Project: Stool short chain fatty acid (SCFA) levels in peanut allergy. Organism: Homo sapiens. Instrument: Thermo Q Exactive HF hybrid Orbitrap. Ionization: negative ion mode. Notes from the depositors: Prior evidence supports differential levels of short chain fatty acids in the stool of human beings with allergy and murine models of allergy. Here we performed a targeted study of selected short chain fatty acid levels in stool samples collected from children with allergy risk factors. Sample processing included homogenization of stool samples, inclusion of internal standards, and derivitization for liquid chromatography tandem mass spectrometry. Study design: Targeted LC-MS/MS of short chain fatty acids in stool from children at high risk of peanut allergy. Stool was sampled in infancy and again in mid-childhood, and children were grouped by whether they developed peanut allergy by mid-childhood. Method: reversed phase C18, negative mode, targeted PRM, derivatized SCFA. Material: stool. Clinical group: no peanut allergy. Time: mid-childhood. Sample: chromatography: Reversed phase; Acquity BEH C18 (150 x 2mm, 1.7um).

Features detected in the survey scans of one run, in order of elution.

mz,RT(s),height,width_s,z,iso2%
372.9037,342,6.6e3,7,-,-
194.1065,342,2.8e4,2,-,-
288.9727,342,1.7e4,6,-,-
207.8776,342,1.3e4,25,-,-
187.0383,342,9.7e3,26,-,-
326.9039,342,8.8e3,7,-,-
420.8601,342,8.2e3,3,-,-
200.9192,342,7.8e3,31,-,-
300.9967,342,2.4e4,4,-,-
265.0945,342,1.4e4,3,-,-
410.9896,342,1.2e4,4,-,-
251.0149,342,1.2e4,6,-,-
297.0011,342,1.1e4,10,-,-
174.9140,342,9.9e3,9,-,-
298.9702,342,7.4e3,2,-,-
159.9812,343,1.3e4,2,-,-
432.1399,343,1.3e4,1,-,-
369.8616,343,9.9e3,2,-,-
174.9966,343,9.3e3,8,-,-
312.0728,343,7.9e3,1,-,-
289.0119,343,7.8e3,2,-,-
308.9984,343,2.2e4,2,-,-
235.0567,343,2.1e4,5,-,-
305.9939,343,1.4e4,6,-,-
219.0085,343,1.2e4,6,-,-
332.9325,343,1.0e4,2,-,-
180.9889,343,9.3e3,2,-,-
166.9258,343,7.5e3,2,-,-
399.9576,343,1.6e4,4,-,-
375.0818,343,1.2e4,4,-,-
180.8126,343,1.0e4,7,-,-
291.8840,343,9.7e3,1,-,-
228.9636,343,8.1e3,32,-,-
322.9975,343,7.1e3,2,-,-
429.1210,344,2.2e4,4,-,-
371.9833,344,1.3e4,3,-,-
374.9071,344,1.0e4,2,-,-
446.9065,344,9.8e3,8,-,-
231.0312,344,9.1e3,2,-,-
150.9979,344,7.2e3,6,-,-
232.0463,344,2.7e4,6,-,-
433.1336,344,2.3e4,4,-,-
272.8992,344,1.4e4,7,-,-
153.0630,344,1.3e4,5,-,-
166.9072,344,1.3e4,8,-,-
221.0041,344,1.3e4,7,-,-
235.0034,344,1.2e4,3,-,-
264.9347,344,1.2e4,2,-,-
187.0065,344,1.2e4,14,-,-
279.0003,344,1.2e4,1,-,-
301.0119,344,9.5e3,5,-,-
452.0673,344,1.8e4,4,-,-
271.0214,344,1.3e4,8,-,-
197.8118,344,1.1e4,7,-,-
236.0467,344,1.1e4,3,-,-
234.0433,344,1.0e4,3,-,-
347.9551,344,9.7e3,3,-,-
320.9193,344,2.1e4,5,-,-
333.9671,344,1.7e4,5,-,-
181.0805,344,1.4e4,5,-,-
353.8562,344,1.1e4,4,-,-
291.9560,345,2.2e4,6,-,-
190.9471,345,1.8e4,9,-,-
241.0660,345,1.5e4,6,-,-
430.1148,345,1.5e4,5,-,-
180.9230,345,1.4e4,4,-,-
176.9515,345,1.3e4,10,-,-
273.0925,345,1.1e4,3,-,-
219.9309,345,1.5e4,4,-,-
426.1021,345,1.0e4,3,-,-
285.0007,345,2.1e4,8,-,-
449.0484,345,1.6e4,4,-,-
185.0061,345,1.4e4,6,-,-
150.0188,345,1.2e4,4,-,-
333.8985,345,1.2e4,2,-,-
176.0459,345,1.1e4,3,-,-
150.9336,345,7.0e3,22,-,-
285.0924,346,2.1e4,5,-,-
294.9433,346,2.0e4,4,-,-
292.0250,346,1.8e4,4,-,-
292.0344,346,1.7e4,6,-,-
328.9512,346,1.6e4,5,-,-
398.0822,346,1.2e4,2,-,-
222.9835,346,1.2e4,2,-,-
307.8909,346,1.1e4,38,-,-
225.0075,346,1.1e4,2,-,-
251.8223,346,1.1e4,18,-,-
207.0508,346,1.1e4,12,-,-
243.9470,346,1.1e4,10,-,-
170.8702,346,8.6e3,2,-,-
300.9769,346,1.6e4,3,-,-
325.9014,346,1.3e4,4,-,-
206.8398,346,1.3e4,2,-,-
261.0690,346,1.2e4,8,-,-
322.0629,346,1.2e4,2,-,-
179.8413,346,1.1e4,16,-,-
321.9039,346,1.0e4,49,-,-
314.8511,346,1.0e4,5,-,-
269.9262,346,9.8e3,5,-,-
379.8214,346,9.3e3,4,-,-
158.0815,346,8.5e3,23,-,-
161.8491,346,7.5e3,8,-,-
295.9825,346,2.5e4,6,-,-
377.8444,346,9.9e3,11,-,-
320.0659,346,2.7e4,2,-,-
228.9086,346,1.7e4,7,-,-
200.1660,346,1.3e4,3,-,-
291.8841,346,1.2e4,5,-,-
155.9307,346,9.9e3,24,-,-
226.8976,346,9.8e3,7,-,-
286.9964,346,9.6e3,2,-,-
420.8602,346,8.9e3,18,-,-
169.4965,346,7.1e3,2,-,-
176.8168,347,2.1e4,11,-,-
322.8872,347,1.3e4,23,-,-
276.9919,347,8.4e3,5,-,-
236.0012,347,7.4e3,65,-,-
156.8940,347,2.7e4,60,-,-
225.1072,347,1.1e4,9,-,-
321.9119,347,9.3e3,9,-,-
290.8541,347,7.5e3,18,-,-
202.9969,347,7.4e3,10,-,-
257.9192,347,7.0e3,30,-,-
216.8693,347,6.2e3,5,-,-
196.8849,347,1.1e4,26,-,-
212.9106,347,9.4e3,4,-,-
234.9293,347,7.3e3,6,-,-
159.0655,347,6.9e3,35,-,-
225.0616,347,5.9e3,2,-,-
256.0384,348,1.6e4,2,-,-
320.8912,348,1.4e4,8,-,-
187.9414,348,1.3e4,15,-,-
304.9176,348,1.3e4,27,-,-
210.9833,348,7.0e3,11,-,-
187.0971,348,6.6e3,7,-,-
401.1713,348,1.1e4,1,-,-
222.9109,348,8.9e3,4,-,-
191.0193,348,8.4e3,13,-,-
264.8595,348,7.4e3,24,-,-
236.7589,348,2.0e4,4,-,-
235.0035,348,1.1e4,7,-,-
179.0344,348,7.5e3,21,-,-
161.9022,348,6.0e3,14,-,-
333.8985,348,9.9e3,18,-,-
311.8522,348,8.6e3,18,-,-
231.9774,348,6.4e3,2,-,-
319.8100,348,5.8e3,13,-,-
239.9787,348,5.7e3,2,-,-
307.8564,349,9.1e3,40,-,-
359.8717,350,6.9e3,21,-,-
242.8746,350,6.2e3,3,-,-
332.9325,350,5.9e3,4,-,-
341.9060,350,5.5e3,5,-,-
337.8893,350,7.8e3,65,-,-
154.9899,350,7.4e3,49,-,-
236.8778,350,6.5e3,26,-,-
357.8578,350,6.8e3,8,-,-
320.9040,350,6.1e3,9,-,-
318.8753,350,5.5e3,4,-,-
168.9804,350,5.7e3,3,-,-
215.8866,351,7.5e3,27,-,-
282.0735,351,1.0e4,5,-,-
194.8553,351,7.6e3,38,-,-
240.9108,351,7.1e3,35,-,-
213.8874,351,5.7e3,4,-,-
235.9884,351,1.5e4,6,-,-
250.0471,351,1.3e4,4,-,-
218.8536,351,8.0e3,34,-,-
219.8453,351,1.3e4,33,-,-
369.9061,351,7.5e3,24,-,-
313.0321,351,6.4e3,3,-,-
253.8608,352,1.6e4,30,-,-
393.8501,352,7.0e3,9,-,-
229.9372,352,7.0e3,48,-,-
212.9978,352,5.9e3,5,-,-
209.9211,352,1.1e4,27,-,-
174.9969,352,8.2e3,13,-,-
351.0951,352,1.9e4,3,-,-
255.8578,352,6.2e3,12,-,-
165.0186,353,1.7e4,69,-,-
252.0991,353,1.2e4,3,-,-
305.0895,353,1.0e4,3,-,-
345.8647,353,6.4e3,17,-,-
218.9632,353,9.4e3,21,-,-
378.7791,353,8.3e3,36,-,-
184.8968,353,7.0e3,10,-,-
172.8314,354,7.0e3,33,-,-
206.8428,354,5.8e3,5,-,-
209.1007,354,5.8e3,2,-,-
170.9848,354,8.3e3,25,-,-
273.9237,354,7.0e3,19,-,-
265.8866,354,6.7e3,10,-,-
197.9398,354,6.3e3,17,-,-
204.9927,354,5.7e3,6,-,-
288.9369,354,5.5e3,14,-,-
157.0498,354,8.1e3,67,-,-
358.8201,354,5.6e3,4,-,-
170.8326,355,2.5e4,63,-,-
211.8305,355,1.2e4,42,-,-
177.8442,355,8.8e3,38,-,-
